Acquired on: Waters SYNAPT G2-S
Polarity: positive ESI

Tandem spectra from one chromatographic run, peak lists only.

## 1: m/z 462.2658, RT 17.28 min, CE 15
105.0707 35
107.0859 36
119.0878 49
126.0230 39
144.0934 65
145.8730 30
159.0131 39
159.1217 45
183.0723 37
188.0218 37
199.1557 46
228.1399 32
230.1665 68
254.8317 64
255.1670 45
275.9595 37
282.8014 36
290.8143 29
301.0737 28
309.8245 38
319.2404 49
319.7235 32
320.0052 29
321.2456 37
327.3712 35
336.7770 64
337.2533 37
338.3869 49
368.8362 29
374.8008 32
392.1119 48
405.0920 40
418.7714 33
446.8217 61
447.7884 43
462.2701 100

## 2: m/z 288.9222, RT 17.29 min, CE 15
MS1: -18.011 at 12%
113.9062 33
122.9460 65
128.8756 28
132.9042 50
133.0525 52
145.1044 28
145.9543 25
156.0928 48
159.0297 33
167.8669 38
168.8650 56
172.2233 35
172.8628 87
184.8819 55
186.8561 32
188.0693 32
191.8773 25
194.8725 62
200.0252 100
201.8911 52
202.0958 23
207.0896 28
208.8337 30
211.8639 19
211.8711 21
212.8654 53
224.1532 35
226.9156 57
229.8710 28
230.1249 33
230.8781 43
233.0528 30
236.8573 28
247.1730 25
250.8990 27
254.8501 32

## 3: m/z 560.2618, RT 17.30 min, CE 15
136.0623 3
223.0397 5
232.8684 3
261.8426 3
303.7277 2
317.8038 4
322.8880 3
331.7774 4
335.7877 3
345.9047 2
350.6823 4
356.7740 2
384.7970 3
385.9813 3
389.6830 5
389.7389 3
402.7719 4
407.7895 3
409.7681 3
425.8046 5
453.7138 5
453.7698 4
460.7180 3
465.7953 3
465.8389 3
475.7580 3
475.7717 5
495.7307 3
498.6837 4
506.6941 7
514.1022 4
516.7815 3
520.2728 3
541.6959 4
545.7292 4
560.2606 100

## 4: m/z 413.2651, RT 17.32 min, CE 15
116.8943 48
204.8340 98
205.8632 67
222.9083 37
249.8356 42
252.8255 36
253.8239 45
260.7715 58
261.7686 36
264.8062 46
265.8168 39
266.1716 57
267.2896 43
267.8086 54
267.8439 61
282.8576 45
292.8254 49
297.2347 72
301.8479 72
303.8447 42
307.8860 79
310.8358 46
311.8358 37
324.8300 57
325.8309 57
327.8078 51
328.8254 100
347.8244 69
355.7597 51
355.7716 41
355.7932 56
355.7992 60
369.8666 51
375.7277 79
403.9154 63
413.2637 55

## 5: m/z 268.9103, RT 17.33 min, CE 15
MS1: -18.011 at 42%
123.0743 50
128.8923 39
149.9059 78
155.8609 35
182.9314 57
185.8791 39
194.8717 100
210.8841 39
212.8693 74
216.8759 41
222.9213 74
233.8556 35
252.8721 33

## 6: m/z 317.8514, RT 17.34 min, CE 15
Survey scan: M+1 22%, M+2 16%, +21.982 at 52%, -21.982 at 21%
112.8980 25
140.9132 39
148.0637 42
159.9560 56
172.8695 100
183.7968 46
186.8817 54
203.1058 41
208.8452 30
209.1295 41
211.8466 32
213.8238 39
213.8334 34
215.1611 27
215.8286 39
215.8365 36
216.8352 41
217.8340 46
229.8622 29
234.9448 34
236.8573 32
240.8681 29
243.8262 32
250.8385 51
260.9383 42
269.2096 32
278.2300 25
279.8454 53
281.0324 32

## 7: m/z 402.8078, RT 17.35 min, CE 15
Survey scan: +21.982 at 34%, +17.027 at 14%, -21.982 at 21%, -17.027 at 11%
116.9272 44
136.0621 40
140.9102 42
171.1183 50
190.0832 40
199.2035 69
212.8916 69
249.8074 54
250.8102 62
253.8128 65
262.8021 40
262.8271 46
269.9676 60
272.8522 40
278.8010 44
282.8263 44
286.8256 65
288.7693 100
291.1045 50
294.1695 48
296.7851 52
297.1202 54
297.3062 65
303.7912 42
313.8266 83
316.7931 73
316.8136 85
320.7480 62
345.8139 54
353.8408 58
356.7949 40
360.8145 88
361.3916 50
363.7719 50
388.8160 48
392.8777 48

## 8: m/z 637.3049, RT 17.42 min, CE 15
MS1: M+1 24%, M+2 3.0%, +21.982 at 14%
159.9688 27
185.9046 54
220.9309 27
272.9390 29
296.8450 41
298.2663 43
322.8143 32
330.3183 39
334.0386 37
343.1898 76
359.8103 100
364.8983 30
389.3935 44
407.9386 49
418.7740 33
431.8328 50
450.7703 43
456.7386 29
459.4589 48
487.6672 42
506.1692 39
508.2541 50
520.6634 29
522.9153 30
530.6655 32
543.6628 37
545.1773 44
554.8698 50
562.6606 43
573.6368 44
574.1919 32
575.1986 30
592.8438 28
600.1121 32
620.8807 33
625.9628 46

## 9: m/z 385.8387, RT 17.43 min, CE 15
112.1102 21
132.9016 27
136.0597 42
173.8332 25
174.8831 22
217.9095 23
229.8594 25
238.8223 22
244.8046 66
249.8411 23
250.8418 29
254.8382 29
256.8450 100
257.8504 20
277.8277 33
281.8165 21
282.8117 62
283.8166 28
285.7973 42
286.7874 29
297.8097 42
301.8463 36
304.8013 21
309.2399 33
309.7945 28
314.8262 29
318.8603 27
319.3810 34
319.8094 49
323.8316 37
326.7944 53
330.8108 36
338.0723 86
341.8329 38
343.2563 22
383.7254 27

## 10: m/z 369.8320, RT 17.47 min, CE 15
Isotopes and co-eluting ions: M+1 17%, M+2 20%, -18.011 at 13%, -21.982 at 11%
116.9322 52
124.8978 40
136.0604 72
140.9205 29
159.9432 40
162.8809 32
171.8613 37
188.8378 37
201.8950 29
203.8264 35
208.9714 48
227.1150 48
227.7932 51
234.8432 37
234.9983 45
236.9265 100
238.8797 58
248.8280 37
249.8306 29
250.8357 52
252.8257 65
254.2935 37
263.7932 32
268.7807 46
278.8262 69
282.0410 49
284.8809 40
288.8677 42
293.7917 71
293.8104 38
307.8463 43
311.8272 49
326.8273 49
334.7780 43
335.8384 34
337.8402 38

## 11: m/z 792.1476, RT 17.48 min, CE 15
127.0585 30
153.9499 95
157.9703 38
174.0173 54
201.1204 59
250.1072 60
308.8979 40
383.1935 41
425.2896 32
452.6749 33
491.7887 59
494.7724 48
502.7208 46
540.6022 56
560.1509 98
571.9633 98
580.6022 67
588.6288 46
590.6425 59
602.1711 100
609.6273 38
614.7972 40
638.5576 36
642.6285 30
646.8242 54
652.0541 78
656.6830 41
663.6633 35
677.1539 35
688.8486 56
695.5717 56
724.6431 40
751.3984 43
757.9224 43
772.5967 36
774.5566 36

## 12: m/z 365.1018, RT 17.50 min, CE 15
128.9437 49
132.9047 43
132.9140 43
148.0631 52
155.0120 57
162.0757 100
167.8108 29
172.8851 29
182.0080 35
194.8817 69
202.9774 58
206.8216 46
214.8283 37
218.8791 34
231.8576 28
233.8055 42
240.0539 31
247.8374 52
247.8572 31
249.8087 34
254.8068 37
261.8622 40
261.9099 35
267.0315 29
274.8558 43
282.1751 42
285.8185 49
286.7868 29
288.8530 37
289.7867 49
289.8416 28
292.3259 37
301.7961 42
307.8449 89
309.7972 52
331.7935 38
